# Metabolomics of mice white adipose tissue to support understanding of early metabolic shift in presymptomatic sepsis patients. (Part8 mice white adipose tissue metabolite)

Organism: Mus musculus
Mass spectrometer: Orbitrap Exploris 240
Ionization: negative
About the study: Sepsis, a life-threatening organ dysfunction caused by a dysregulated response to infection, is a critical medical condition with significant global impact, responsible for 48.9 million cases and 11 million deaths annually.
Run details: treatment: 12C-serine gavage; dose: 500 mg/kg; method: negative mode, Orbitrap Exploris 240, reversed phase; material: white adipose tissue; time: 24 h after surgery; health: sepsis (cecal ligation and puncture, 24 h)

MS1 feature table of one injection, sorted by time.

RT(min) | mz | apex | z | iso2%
0.05 | 349.829 | 1.2e5 | 1 | -
0.05 | 422.750 | 3.4e4 | - | -
0.05 | 223.951 | 3.3e4 | - | -
0.07 | 182.978 | 3.2e4 | - | -
0.07 | 320.865 | 3.0e4 | - | -
0.09 | 169.925 | 1.2e5 | - | -
0.09 | 191.932 | 3.2e4 | - | -
0.09 | 609.683 | 2.7e4 | - | -
0.09 | 159.916 | 2.7e4 | - | -
0.10 | 108.989 | 6.3e4 | - | -
0.10 | 512.794 | 4.6e4 | - | -
0.10 | 185.947 | 3.8e4 | - | -
0.10 | 175.942 | 3.1e4 | - | -
0.11 | 212.921 | 3.2e4 | - | -
0.11 | 486.786 | 2.7e4 | - | -
0.11 | 148.943 | 2.6e4 | - | -
0.12 | 554.720 | 9.3e4 | - | -
0.12 | 525.808 | 5.0e4 | - | -
0.13 | 654.719 | 6.3e4 | - | -
0.13 | 339.838 | 3.9e4 | - | -
0.13 | 509.798 | 3.6e4 | - | -
0.13 | 451.808 | 3.6e4 | - | -
0.13 | 483.793 | 3.4e4 | - | -
0.13 | 478.818 | 3.2e4 | - | -
0.13 | 186.934 | 3.0e4 | - | -
0.13 | 583.745 | 2.9e4 | - | -
0.13 | 325.833 | 2.8e4 | - | -
0.14 | 150.983 | 1.2e5 | - | -
0.14 | 232.931 | 8.1e4 | - | -
0.14 | 334.880 | 6.4e4 | - | -
0.14 | 611.718 | 6.2e4 | - | -
0.14 | 252.830 | 4.2e4 | - | -
0.14 | 321.872 | 3.8e4 | - | -
0.14 | 558.716 | 2.8e4 | - | -
0.14 | 539.787 | 2.8e4 | - | -
0.15 | 182.897 | 1.2e5 | - | -
0.15 | 349.867 | 9.5e4 | - | -
0.15 | 362.875 | 7.7e4 | - | -
0.15 | 328.827 | 7.5e4 | - | -
0.15 | 262.858 | 6.4e4 | - | -
0.15 | 556.719 | 4.6e4 | - | -
0.15 | 316.870 | 4.2e4 | - | -
0.15 | 420.790 | 3.4e4 | - | -
0.15 | 300.832 | 3.2e4 | - | -
0.15 | 327.831 | 2.7e4 | - | -
0.17 | 280.869 | 4.2e4 | - | -
0.18 | 100.905 | 1.0e5 | - | -
0.18 | 453.787 | 9.8e4 | - | -
0.18 | 482.790 | 9.8e4 | - | -
0.18 | 298.835 | 6.5e4 | - | -
0.18 | 408.789 | 6.2e4 | - | -
0.18 | 264.874 | 3.3e4 | - | -
0.18 | 324.835 | 3.2e4 | - | -
0.18 | 199.887 | 2.7e4 | - | -
0.18 | 101.952 | 2.7e4 | - | -
0.19 | 172.868 | 1.0e5 | - | -
0.19 | 128.878 | 9.5e4 | - | -
0.19 | 159.887 | 8.2e4 | - | -
0.19 | 138.860 | 7.9e4 | - | -
0.19 | 330.887 | 6.2e4 | - | -
0.19 | 102.902 | 5.4e4 | - | -
0.19 | 153.900 | 5.2e4 | - | -
0.19 | 198.803 | 4.7e4 | - | -
0.19 | 328.894 | 3.1e4 | - | -
0.19 | 305.860 | 2.9e4 | - | -
0.20 | 121.913 | 6.6e4 | - | -
0.20 | 212.882 | 4.4e4 | - | -
0.20 | 209.927 | 4.0e4 | - | -
0.20 | 318.798 | 3.2e4 | - | -
0.20 | 123.911 | 3.2e4 | - | -
0.20 | 108.936 | 3.1e4 | - | -
0.21 | 150.983 | 1.1e5 | - | -
0.21 | 184.957 | 1.0e5 | - | -
0.21 | 161.885 | 5.6e4 | - | -
0.21 | 316.801 | 4.9e4 | - | -
0.21 | 196.805 | 3.5e4 | - | -
0.22 | 210.884 | 6.2e4 | - | -
0.22 | 255.770 | 5.8e4 | - | -
0.22 | 476.818 | 5.2e4 | - | -
0.22 | 285.909 | 4.7e4 | - | -
0.22 | 320.858 | 3.9e4 | - | -
0.22 | 599.718 | 2.6e4 | - | -
0.24 | 142.897 | 3.6e4 | - | -
0.24 | 253.773 | 3.5e4 | - | -
0.25 | 236.759 | 6.3e4 | - | -
0.25 | 562.728 | 3.5e4 | - | -
0.25 | 342.832 | 3.1e4 | - | -
0.25 | 191.937 | 2.6e4 | - | -
0.26 | 178.880 | 6.7e4 | - | -
0.26 | 344.829 | 3.2e4 | - | -
0.27 | 342.871 | 3.9e4 | - | -
0.27 | 168.946 | 3.9e4 | - | -
0.27 | 492.794 | 2.7e4 | - | -
0.28 | 187.861 | 4.8e4 | - | -
0.28 | 189.858 | 3.1e4 | - | -
0.28 | 343.870 | 2.9e4 | - | -
0.28 | 566.721 | 2.6e4 | - | -
0.29 | 257.768 | 3.5e4 | - | -
0.29 | 447.815 | 3.0e4 | - | -
0.31 | 126.952 | 3.0e4 | - | -
0.32 | 172.938 | 3.9e4 | - | -
0.32 | 215.926 | 3.6e4 | - | -
0.32 | 180.879 | 2.9e4 | - | -
0.32 | 260.838 | 2.7e4 | - | -
0.33 | 185.884 | 3.8e4 | - | -
0.34 | 270.866 | 4.3e4 | - | -
0.34 | 171.941 | 2.9e4 | - | -
0.36 | 133.907 | 1.1e5 | - | -
0.38 | 196.941 | 1.1e5 | - | -
0.38 | 200.933 | 7.3e4 | - | -
0.38 | 199.936 | 6.9e4 | - | -
0.38 | 336.836 | 4.3e4 | - | -
0.38 | 178.981 | 4.1e4 | - | -
0.39 | 197.940 | 1.1e5 | - | -
0.39 | 183.848 | 2.8e4 | - | -
0.40 | 334.838 | 1.1e5 | - | -
0.40 | 301.885 | 2.8e4 | - | -
0.41 | 161.926 | 4.3e4 | - | -
0.41 | 224.921 | 2.8e4 | - | -
0.41 | 188.908 | 2.6e4 | - | -
0.44 | 142.947 | 5.0e4 | - | -
0.44 | 169.945 | 2.8e4 | - | -
0.46 | 267.848 | 3.0e4 | - | -
0.46 | 208.935 | 2.8e4 | - | -
0.47 | 315.864 | 1.2e5 | - | -
0.47 | 424.805 | 3.1e4 | - | -
0.48 | 145.881 | 6.3e4 | - | -
0.48 | 543.803 | 3.3e4 | - | -
0.51 | 133.907 | 1.1e5 | - | -
0.51 | 143.884 | 1.0e5 | - | -
0.52 | 119.907 | 3.4e4 | - | -
0.53 | 462.797 | 4.1e4 | - | -
0.55 | 416.797 | 7.9e4 | - | -
0.55 | 418.796 | 3.6e4 | - | -
0.55 | 459.799 | 3.2e4 | - | -
0.55 | 277.877 | 3.0e4 | - | -
0.55 | 387.794 | 2.8e4 | - | -
0.56 | 463.794 | 1.1e5 | - | -
0.56 | 383.851 | 3.4e4 | - | -
0.61 | 123.878 | 1.0e5 | - | -
0.62 | 205.936 | 5.4e4 | - | -
0.63 | 461.795 | 1.3e5 | - | -
0.67 | 320.864 | 3.3e4 | - | -
0.67 | 464.796 | 2.9e4 | - | -
0.68 | 195.907 | 4.5e4 | - | -
0.69 | 173.926 | 1.1e5 | - | -
0.69 | 85.947 | 7.1e4 | - | -
0.69 | 155.910 | 6.8e4 | - | -
0.69 | 119.907 | 6.4e4 | - | -
0.69 | 171.879 | 5.4e4 | - | -
0.69 | 122.894 | 5.0e4 | - | -
0.69 | 130.937 | 3.2e4 | - | -
0.69 | 158.939 | 3.0e4 | - | -
0.69 | 107.907 | 2.9e4 | - | -
0.69 | 285.853 | 2.9e4 | - | -
0.69 | 99.926 | 2.8e4 | - | -
0.70 | 117.929 | 2.8e4 | - | -
0.71 | 169.907 | 8.0e4 | - | -
0.73 | 255.822 | 4.8e4 | - | -
0.73 | 179.842 | 3.4e4 | - | -
0.73 | 646.686 | 2.9e4 | - | -
0.75 | 177.845 | 3.6e4 | - | -
0.75 | 141.868 | 3.3e4 | - | -
0.75 | 191.867 | 3.3e4 | - | -
0.75 | 218.868 | 2.9e4 | - | -
0.76 | 141.912 | 5.5e4 | - | -
0.76 | 265.851 | 4.9e4 | - | -
0.79 | 133.907 | 1.2e5 | - | -
0.79 | 213.873 | 1.1e5 | - | -
0.79 | 309.856 | 4.7e4 | - | -
0.79 | 240.872 | 4.2e4 | - | -
0.80 | 228.846 | 4.6e4 | - | -
0.82 | 228.897 | 2.7e4 | - | -
0.85 | 216.872 | 2.9e4 | - | -
0.85 | 171.904 | 2.9e4 | - | -
0.86 | 159.894 | 4.8e4 | - | -
0.87 | 498.785 | 6.5e4 | 1 | 61
0.88 | 352.853 | 7.0e4 | - | -
0.90 | 303.913 | 5.9e4 | - | -
0.91 | 275.919 | 6.7e4 | - | -
0.91 | 455.786 | 4.1e4 | - | -
0.91 | 173.876 | 3.6e4 | - | -
0.91 | 150.876 | 2.9e4 | - | -
0.91 | 267.887 | 2.8e4 | - | -
0.91 | 467.788 | 2.6e4 | - | -
0.91 | 257.857 | 2.6e4 | - | -
0.92 | 133.907 | 1.0e5 | - | -
0.92 | 230.843 | 3.5e4 | - | -
0.95 | 238.875 | 1.1e5 | - | -
0.95 | 148.879 | 8.3e4 | - | -
0.95 | 210.879 | 6.1e4 | - | -
0.95 | 195.811 | 5.2e4 | - | -
0.95 | 283.856 | 3.8e4 | - | -
0.95 | 75.009 | 3.3e4 | - | -
0.96 | 257.819 | 5.3e4 | - | -
0.96 | 455.759 | 3.9e4 | - | -
0.96 | 199.805 | 2.9e4 | - | -
0.97 | 242.888 | 6.2e4 | - | -
0.98 | 293.885 | 7.3e4 | - | -
0.98 | 197.808 | 7.0e4 | - | -
